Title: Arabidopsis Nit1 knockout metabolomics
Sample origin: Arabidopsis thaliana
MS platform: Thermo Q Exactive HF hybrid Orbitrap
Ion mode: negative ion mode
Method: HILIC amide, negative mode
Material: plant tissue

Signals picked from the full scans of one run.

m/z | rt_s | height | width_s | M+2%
389.124 | 397 | 2.5e5 | 4 | -
191.034 | 398 | 1.8e6 | 3 | -
475.065 | 398 | 3.1e5 | 2 | -
478.155 | 398 | 2.7e5 | 2 | -
208.934 | 398 | 1.3e6 | 4 | -
353.172 | 398 | 4.8e5 | 2 | -
83.013 | 398 | 3.2e5 | 4 | -
731.197 | 398 | 3.0e5 | 2 | -
362.065 | 398 | 2.6e5 | 2 | -
164.835 | 399 | 3.8e6 | 3 | -
191.019 | 399 | 2.7e6 | 8 | -
129.018 | 399 | 2.6e6 | 7 | -
92.927 | 399 | 2.5e6 | 3 | -
111.008 | 399 | 2.3e6 | 7 | -
94.924 | 399 | 1.6e6 | 3 | -
89.023 | 399 | 1.1e6 | 1 | -
182.031 | 399 | 1.0e6 | 5 | -
71.013 | 399 | 9.6e5 | 6 | -
210.931 | 399 | 9.1e5 | 2 | -
175.024 | 399 | 7.7e5 | 7 | -
176.074 | 399 | 7.1e5 | 3 | -
204.030 | 399 | 7.1e5 | 2 | -
108.901 | 399 | 6.2e5 | 5 | -
110.898 | 399 | 4.9e5 | 5 | -
109.028 | 399 | 4.5e5 | 2 | -
132.044 | 399 | 4.4e5 | 2 | -
183.029 | 399 | 4.3e5 | 2 | -
190.035 | 399 | 4.2e5 | 3 | -
535.147 | 399 | 4.1e5 | 5 | -
115.003 | 399 | 3.8e5 | 9 | -
245.007 | 399 | 3.7e5 | 3 | -
277.068 | 399 | 3.6e5 | 2 | -
551.178 | 399 | 3.5e5 | 2 | -
120.011 | 399 | 3.3e5 | 4 | -
355.104 | 399 | 3.1e5 | 3 | -
174.012 | 399 | 3.1e5 | 7 | -
170.832 | 399 | 2.9e5 | 7 | -
354.156 | 399 | 2.9e5 | 2 | -
239.067 | 399 | 2.8e5 | 2 | -
96.921 | 399 | 2.8e5 | 5 | -
338.089 | 399 | 2.7e5 | 3 | -
405.078 | 399 | 2.5e5 | 2 | -
247.004 | 399 | 2.5e5 | 2 | -
117.018 | 399 | 1.1e6 | 3 | -
155.865 | 399 | 9.7e5 | 10 | -
221.030 | 399 | 9.3e5 | 2 | -
775.188 | 399 | 7.6e5 | 2 | 45
317.101 | 399 | 5.7e5 | 2 | -
172.007 | 399 | 4.0e5 | 2 | -
149.045 | 399 | 3.9e5 | 2 | -
252.008 | 399 | 3.6e5 | 2 | -
277.123 | 399 | 3.5e5 | 2 | -
289.130 | 399 | 3.3e5 | 2 | -
161.008 | 399 | 3.1e5 | 10 | -
319.031 | 399 | 3.0e5 | 8 | -
257.819 | 400 | 3.1e6 | 4 | -
255.822 | 400 | 2.9e6 | 5 | -
381.060 | 400 | 2.5e6 | 3 | 31
345.083 | 400 | 1.2e6 | 3 | -
259.816 | 400 | 1.1e6 | 4 | -
259.082 | 400 | 7.3e5 | 3 | -
132.867 | 400 | 5.3e5 | 13 | -
134.864 | 400 | 3.5e5 | 27 | -
166.832 | 400 | 3.4e5 | 8 | -
218.030 | 400 | 3.8e6 | 4 | -
321.038 | 400 | 2.3e6 | 3 | 32
201.802 | 400 | 2.0e6 | 4 | -
207.836 | 400 | 1.4e6 | 4 | -
153.868 | 400 | 1.3e6 | 10 | -
205.839 | 400 | 1.3e6 | 2 | -
408.079 | 400 | 1.2e6 | 2 | -
231.932 | 400 | 9.5e5 | 3 | -
72.992 | 400 | 7.6e5 | 5 | -
179.840 | 400 | 6.1e5 | 3 | -
181.837 | 400 | 5.4e5 | 3 | -
540.140 | 400 | 5.4e5 | 2 | -
691.174 | 400 | 5.3e5 | 2 | -
209.834 | 400 | 4.8e5 | 2 | -
172.842 | 400 | 4.7e5 | 3 | -
537.111 | 400 | 4.6e5 | 2 | -
174.839 | 400 | 3.9e5 | 4 | -
124.039 | 400 | 3.6e5 | 3 | -
241.047 | 400 | 3.6e5 | 4 | -
154.998 | 400 | 3.2e5 | 6 | -
196.811 | 400 | 3.1e5 | 4 | -
125.872 | 400 | 3.0e5 | 4 | -
392.104 | 400 | 2.9e5 | 2 | -
187.941 | 400 | 2.6e5 | 3 | -
519.100 | 400 | 2.5e5 | 1 | -
477.089 | 401 | 2.9e6 | 3 | -
91.002 | 401 | 2.1e6 | 12 | -
631.153 | 401 | 1.8e6 | 2 | -
71.265 | 401 | 5.4e5 | 3 | -
101.023 | 401 | 5.2e5 | 9 | -
459.079 | 401 | 3.4e5 | 3 | -
152.010 | 401 | 3.0e5 | 2 | -
71.266 | 401 | 2.9e5 | 3 | -
348.058 | 401 | 2.2e6 | 3 | 2
480.119 | 401 | 1.1e6 | 2 | -
108.021 | 401 | 4.9e5 | 3 | -
263.117 | 401 | 3.6e5 | 3 | -
625.142 | 401 | 2.7e5 | 2 | -
197.066 | 401 | 2.4e6 | 3 | -
100.003 | 401 | 1.6e6 | 4 | -
193.815 | 401 | 7.9e5 | 4 | -
445.904 | 401 | 7.4e5 | 3 | 84
152.001 | 401 | 7.0e5 | 2 | -
208.065 | 401 | 3.8e5 | 3 | -
494.134 | 401 | 2.6e5 | 2 | -
254.016 | 402 | 2.4e6 | 5 | -
124.990 | 402 | 7.5e5 | 1 | -
337.105 | 402 | 5.9e5 | 2 | -
187.860 | 402 | 4.9e5 | 3 | -
358.995 | 402 | 3.7e5 | 2 | -
386.014 | 402 | 3.2e5 | 2 | -
189.858 | 402 | 3.1e5 | 3 | -
141.066 | 402 | 3.0e6 | 2 | -
158.045 | 402 | 1.6e6 | 7 | -
108.901 | 402 | 9.2e5 | 1 | -
110.898 | 402 | 6.0e5 | 2 | -
135.920 | 402 | 5.5e5 | 2 | -
162.939 | 402 | 4.1e5 | 2 | -
236.005 | 402 | 3.5e5 | 6 | -
133.050 | 403 | 3.2e6 | 3 | -
118.930 | 403 | 4.3e5 | 12 | -
145.949 | 403 | 3.1e5 | 2 | -
81.045 | 403 | 2.6e5 | 2 | -
219.014 | 404 | 5.8e5 | 3 | -
463.049 | 404 | 5.0e5 | 2 | -
253.002 | 404 | 3.1e5 | 2 | -
124.990 | 404 | 1.4e6 | 3 | 5
233.078 | 405 | 1.1e6 | 3 | -
203.082 | 405 | 1.0e6 | 2 | -
287.044 | 405 | 5.2e5 | 2 | 9
129.962 | 405 | 1.0e6 | 2 | -
143.045 | 405 | 5.9e5 | 2 | -
128.931 | 405 | 3.1e5 | 2 | -
248.033 | 406 | 1.9e6 | 3 | 6
739.211 | 407 | 5.1e5 | 2 | 11
378.204 | 407 | 5.0e5 | 3 | -
128.951 | 408 | 6.8e5 | 11 | -
343.107 | 408 | 5.0e5 | 3 | -
128.985 | 408 | 1.1e6 | 2 | -
129.962 | 409 | 3.0e6 | 4 | -
91.002 | 410 | 1.8e6 | 2 | -
61.987 | 410 | 1.3e6 | 2 | -
128.931 | 410 | 1.0e6 | 4 | -
339.109 | 410 | 4.5e5 | 3 | -
128.950 | 412 | 3.2e5 | 5 | -
61.987 | 412 | 1.1e6 | 2 | -
128.969 | 412 | 2.5e5 | 5 | -
384.840 | 413 | 5.3e5 | 5 | -
383.845 | 413 | 2.8e5 | 8 | -
214.048 | 413 | 2.6e5 | 3 | -
478.089 | 413 | 8.1e5 | 2 | -
300.878 | 413 | 4.6e5 | 7 | -
562.050 | 413 | 4.4e5 | 2 | -
632.729 | 414 | 2.5e6 | 5 | 53
716.691 | 414 | 1.3e6 | 5 | 55
130.086 | 414 | 7.4e5 | 3 | -
800.653 | 414 | 7.3e5 | 5 | -
468.801 | 414 | 5.8e5 | 5 | -
552.764 | 414 | 4.9e5 | 5 | -
802.651 | 414 | 4.8e5 | 4 | -
636.726 | 414 | 4.1e5 | 4 | -
74.220 | 414 | 3.7e5 | 7 | -
884.614 | 414 | 3.0e5 | 4 | 74
128.954 | 416 | 9.2e5 | 2 | -
385.114 | 417 | 2.7e5 | 2 | -
352.104 | 418 | 7.1e5 | 3 | 2
220.047 | 418 | 4.2e5 | 2 | 10
449.142 | 419 | 4.3e5 | 2 | 4
61.987 | 419 | 1.4e6 | 2 | -
162.059 | 420 | 3.0e5 | 3 | -
181.071 | 421 | 4.4e5 | 3 | -
327.130 | 421 | 4.0e5 | 3 | -
325.108 | 421 | 2.6e5 | 2 | -
351.157 | 421 | 2.5e5 | 4 | -
389.113 | 422 | 2.9e5 | 3 | -
266.088 | 423 | 2.1e6 | 7 | -
220.082 | 423 | 1.2e6 | 7 | -
341.124 | 423 | 3.3e5 | 2 | -
304.104 | 423 | 2.5e5 | 3 | -
130.086 | 424 | 2.6e6 | 3 | -
351.178 | 424 | 6.9e5 | 3 | 3
214.048 | 424 | 6.2e5 | 3 | 7
345.083 | 425 | 2.7e5 | 3 | -
351.069 | 425 | 1.3e6 | 3 | 7
61.987 | 426 | 3.3e6 | 2 | -
128.034 | 426 | 2.5e6 | 14 | -
129.018 | 426 | 8.5e5 | 4 | -
330.120 | 427 | 1.7e6 | 4 | 2
196.028 | 427 | 1.5e6 | 5 | -
219.014 | 427 | 1.2e6 | 12 | -
89.023 | 427 | 9.8e5 | 5 | -
99.008 | 427 | 9.2e5 | 4 | -
145.949 | 427 | 7.6e5 | 11 | -
101.023 | 427 | 6.1e5 | 4 | -
111.008 | 427 | 3.7e5 | 5 | -
352.104 | 427 | 1.0e6 | 4 | 2
162.939 | 427 | 5.8e5 | 15 | -
71.013 | 427 | 4.2e5 | 3 | -
100.932 | 427 | 3.9e5 | 3 | -
189.040 | 428 | 1.9e6 | 4 | -
113.023 | 428 | 4.9e5 | 3 | -
89.023 | 429 | 1.2e6 | 2 | -
161.045 | 429 | 4.0e5 | 5 | -
75.007 | 429 | 2.8e5 | 3 | -
340.126 | 430 | 3.5e5 | 4 | -
89.023 | 431 | 2.5e6 | 2 | -
269.088 | 431 | 6.5e5 | 8 | -
216.051 | 431 | 3.0e5 | 3 | -
466.169 | 431 | 2.5e5 | 3 | -
99.008 | 432 | 6.7e5 | 4 | -
75.007 | 432 | 6.2e5 | 3 | -
210.044 | 432 | 5.7e5 | 2 | -
329.088 | 432 | 3.7e5 | 3 | -
89.023 | 433 | 3.6e6 | 2 | -
464.073 | 433 | 1.2e6 | 2 | 12
548.035 | 433 | 2.5e5 | 2 | -
100.932 | 434 | 5.0e5 | 5 | -
87.008 | 434 | 4.7e5 | 5 | -
296.099 | 434 | 5.5e5 | 3 | -
85.028 | 434 | 4.1e5 | 5 | -
111.008 | 434 | 3.1e5 | 2 | -
128.959 | 435 | 3.3e6 | 11 | -
75.007 | 435 | 7.7e5 | 8 | -
145.949 | 435 | 5.5e5 | 10 | -
283.069 | 435 | 4.2e5 | 2 | -
255.072 | 435 | 1.9e6 | 10 | -
215.103 | 436 | 2.6e5 | 3 | -
154.998 | 436 | 3.9e5 | 6 | -
87.007 | 437 | 7.0e5 | 2 | -
111.019 | 437 | 3.0e5 | 3 | -
259.050 | 437 | 9.9e5 | 3 | -
99.008 | 437 | 8.1e5 | 4 | -
111.008 | 437 | 5.9e5 | 3 | -
209.009 | 437 | 4.9e5 | 3 | -
155.009 | 437 | 4.8e5 | 3 | -
91.002 | 437 | 1.9e6 | 29 | -
340.125 | 438 | 3.4e6 | 2 | 2
148.043 | 438 | 2.6e6 | 2 | -
223.065 | 438 | 1.1e6 | 8 | -
327.130 | 438 | 9.1e5 | 3 | -
116.034 | 438 | 7.2e5 | 3 | -
227.020 | 438 | 6.1e5 | 3 | -
74.023 | 438 | 3.4e5 | 2 | -
98.024 | 438 | 3.4e5 | 3 | -
239.020 | 438 | 2.7e5 | 3 | -
344.120 | 438 | 2.7e5 | 3 | -
91.003 | 438 | 1.9e6 | 2 | -
87.007 | 438 | 6.9e5 | 2 | -
179.098 | 439 | 2.7e5 | 3 | -
112.985 | 439 | 3.0e6 | 8 | -
85.028 | 439 | 1.2e6 | 5 | -
338.110 | 439 | 1.1e6 | 14 | -
194.049 | 439 | 7.8e5 | 12 | -
95.013 | 439 | 6.8e5 | 4 | -
174.076 | 439 | 6.8e5 | 12 | -
176.002 | 439 | 6.4e5 | 6 | -
147.065 | 439 | 5.4e5 | 10 | -
201.088 | 439 | 4.7e5 | 2 | -
114.027 | 439 | 4.5e5 | 3 | -
367.106 | 439 | 4.0e5 | 13 | -
179.046 | 439 | 3.5e5 | 7 | -
428.196 | 439 | 3.4e5 | 2 | -
337.054 | 439 | 3.0e5 | 2 | -
374.113 | 439 | 3.0e5 | 8 | -
356.066 | 439 | 2.5e5 | 6 | -
219.077 | 440 | 4.5e5 | 3 | -
384.097 | 440 | 3.2e5 | 3 | -
399.141 | 440 | 2.6e5 | 3 | -
403.125 | 440 | 6.0e5 | 3 | -
91.002 | 441 | 1.8e6 | 17 | -
469.076 | 441 | 3.8e5 | 3 | -
228.033 | 441 | 3.3e5 | 2 | -
385.114 | 441 | 2.7e6 | 3 | 4
453.102 | 441 | 2.5e5 | 2 | -
344.099 | 442 | 4.4e5 | 4 | -
226.035 | 442 | 3.7e5 | 4 | -
231.099 | 442 | 2.9e5 | 3 | -
128.959 | 443 | 2.5e6 | 5 | -
129.018 | 443 | 1.4e6 | 2 | -
471.151 | 443 | 1.0e6 | 3 | -
339.112 | 443 | 4.2e5 | 3 | -
169.040 | 443 | 3.6e5 | 2 | -
315.073 | 443 | 1.6e6 | 3 | -
142.050 | 443 | 1.2e6 | 2 | -
322.115 | 443 | 8.4e5 | 3 | -
244.119 | 443 | 8.4e5 | 9 | -
125.023 | 443 | 7.3e5 | 7 | -
495.136 | 443 | 3.2e5 | 2 | -
87.008 | 444 | 2.1e6 | 8 | -
154.998 | 444 | 1.0e6 | 8 | -
233.030 | 444 | 8.5e5 | 3 | -
553.142 | 444 | 3.8e5 | 3 | -
323.080 | 444 | 3.7e5 | 3 | -
102.027 | 444 | 3.1e5 | 12 | -
218.049 | 444 | 2.6e5 | 2 | -
85.028 | 445 | 1.3e6 | 3 | -
99.008 | 445 | 1.2e6 | 8 | -
179.046 | 445 | 4.9e5 | 6 | -
179.100 | 445 | 4.6e5 | 7 | -
223.025 | 445 | 2.6e5 | 4 | -
85.028 | 445 | 1.7e6 | 8 | -
203.056 | 445 | 1.2e6 | 3 | -
179.063 | 445 | 4.9e5 | 9 | -
83.013 | 445 | 4.1e5 | 9 | -
99.008 | 446 | 1.5e6 | 2 | -
353.073 | 446 | 6.2e5 | 12 | -
115.920 | 446 | 2.6e5 | 17 | -
149.045 | 447 | 3.6e6 | 13 | -
340.125 | 447 | 3.4e6 | 3 | 1
131.034 | 447 | 3.3e6 | 8 | -
128.958 | 447 | 2.2e6 | 5 | -
154.998 | 447 | 1.2e6 | 8 | -
226.065 | 447 | 1.1e6 | 12 | -
100.932 | 447 | 1.1e6 | 17 | -
95.013 | 447 | 9.7e5 | 8 | -
370.064 | 447 | 8.6e5 | 9 | -
299.099 | 447 | 5.9e5 | 12 | -
165.040 | 447 | 4.6e5 | 15 | -
60.513 | 447 | 4.4e5 | 13 | -
73.028 | 447 | 4.2e5 | 12 | -
63.991 | 447 | 3.8e5 | 15 | -
134.053 | 447 | 3.7e5 | 5 | -
401.076 | 447 | 3.6e5 | 10 | -
97.028 | 447 | 3.4e5 | 10 | -
120.037 | 447 | 3.3e5 | 13 | -
264.073 | 447 | 3.2e5 | 15 | -
337.151 | 447 | 3.1e5 | 5 | -
315.073 | 447 | 9.3e5 | 3 | -
107.034 | 447 | 2.8e5 | 4 | -
99.008 | 448 | 1.6e6 | 2 | -
142.998 | 448 | 3.7e6 | 15 | -
173.008 | 448 | 3.6e6 | 16 | -
87.008 | 448 | 2.2e6 | 4 | -
193.053 | 448 | 2.1e6 | 6 | -
129.018 | 448 | 1.9e6 | 6 | -
191.019 | 448 | 1.4e6 | 16 | -
373.118 | 448 | 1.3e6 | 6 | -
163.024 | 448 | 1.1e6 | 16 | -
383.066 | 448 | 9.0e5 | 9 | -
202.072 | 448 | 8.7e5 | 6 | -
244.056 | 448 | 8.4e5 | 13 | -
129.975 | 448 | 7.8e5 | 8 | -
218.033 | 448 | 5.8e5 | 15 | -
160.007 | 448 | 5.0e5 | 2 | -
237.025 | 448 | 3.3e5 | 10 | -
144.923 | 448 | 3.3e5 | 19 | -
327.072 | 448 | 2.7e5 | 3 | -
60.514 | 448 | 2.5e5 | 13 | -
313.114 | 449 | 2.5e6 | 14 | -
146.965 | 449 | 1.8e6 | 8 | -
87.008 | 449 | 1.6e6 | 4 | -
99.008 | 449 | 1.4e6 | 5 | -
358.100 | 449 | 1.2e6 | 3 | -
341.109 | 449 | 7.8e5 | 3 | -
330.104 | 449 | 4.1e5 | 4 | -
368.120 | 449 | 3.6e5 | 9 | -
179.013 | 449 | 3.4e5 | 2 | -
267.109 | 449 | 2.5e5 | 3 | -
264.935 | 449 | 2.5e5 | 9 | -
352.125 | 450 | 5.6e5 | 5 | -
208.986 | 450 | 3.3e5 | 4 | -
283.078 | 451 | 8.2e5 | 7 | -
144.077 | 451 | 2.8e5 | 3 | -
226.996 | 451 | 3.1e6 | 2 | 31
236.005 | 451 | 2.1e6 | 4 | -
299.077 | 451 | 1.2e6 | 3 | -
160.061 | 451 | 9.2e5 | 5 | -
303.036 | 451 | 6.0e5 | 3 | -
518.045 | 451 | 5.4e5 | 3 | 12
534.019 | 451 | 4.7e5 | 3 | -
231.932 | 451 | 3.6e5 | 2 | -
223.025 | 451 | 3.6e5 | 2 | -
362.073 | 451 | 3.5e5 | 2 | -
207.029 | 451 | 3.5e5 | 2 | -
175.061 | 451 | 3.1e5 | 2 | -
513.209 | 451 | 2.9e5 | 3 | -
501.162 | 451 | 2.9e5 | 2 | -
88.987 | 451 | 2.8e5 | 2 | -
272.063 | 452 | 1.8e6 | 2 | -
172.061 | 452 | 6.3e5 | 6 | -
245.044 | 452 | 4.2e5 | 2 | -
363.116 | 452 | 3.0e5 | 2 | -
359.099 | 453 | 3.2e5 | 2 | -
115.003 | 453 | 6.6e5 | 2 | -
112.987 | 453 | 4.7e5 | 2 | -
174.016 | 453 | 4.2e5 | 4 | -
234.023 | 454 | 2.9e5 | 2 | -
316.948 | 455 | 1.4e6 | 3 | -
106.980 | 455 | 6.4e5 | 3 | -
452.923 | 455 | 5.6e5 | 2 | -
184.058 | 455 | 3.9e5 | 4 | -
572.017 | 455 | 3.3e5 | 6 | -
520.911 | 455 | 3.1e5 | 3 | -
588.899 | 455 | 2.9e5 | 2 | -
248.961 | 455 | 2.0e6 | 3 | -
180.972 | 455 | 1.5e6 | 4 | -
